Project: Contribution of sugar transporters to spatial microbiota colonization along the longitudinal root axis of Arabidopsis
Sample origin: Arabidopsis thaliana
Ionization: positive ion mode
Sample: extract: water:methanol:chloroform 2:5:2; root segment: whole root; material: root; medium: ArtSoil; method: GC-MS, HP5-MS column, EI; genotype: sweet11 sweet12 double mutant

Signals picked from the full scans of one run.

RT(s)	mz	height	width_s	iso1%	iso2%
778	96.0	2.5e3	2	-	-
778	101.0	2.1e3	3	-	-
778	234.0	2.1e3	2	-	-
778	160.0	1.8e4	2	-	-
778	277.1	1.2e4	2	-	-
778	321.1	8.5e3	2	29	19
778	102.0	8.3e3	2	-	-
778	74.1	8.2e3	2	-	-
778	161.0	4.5e3	2	-	-
778	258.1	4.4e3	2	-	-
778	232.1	4.0e3	2	-	-
778	146.1	3.3e3	8	-	-
778	143.0	3.1e3	3	-	-
778	144.0	2.9e3	2	-	-
778	162.0	2.5e3	2	-	-
778	233.1	2.2e3	2	-	-
778	142.0	2.2e3	2	-	-
778	362.2	8.6e3	2	37	18
778	230.1	8.6e3	2	-	-
778	128.0	6.7e3	2	-	-
778	191.0	3.4e3	3	-	-
778	190.0	3.1e3	2	-	-
778	257.0	3.1e3	3	-	-
778	219.0	2.6e3	2	-	-
778	154.0	2.5e3	2	-	-
778	293.1	2.5e3	2	-	-
778	180.1	2.3e3	3	-	-
778	259.1	2.2e3	3	-	-
779	245.1	4.4e3	2	-	-
779	345.1	5.4e3	1	30	19
779	255.1	5.3e3	2	-	-
780	307.1	3.7e3	2	-	-
780	319.1	3.3e3	2	-	-
781	86.0	3.0e3	2	-	-
781	113.1	6.0e3	2	-	-
781	114.1	5.0e3	2	-	-
781	98.0	2.2e3	3	-	-
782	133.0	5.5e3	2	-	-
782	101.0	3.2e3	3	-	-
782	142.0	2.1e3	2	-	-
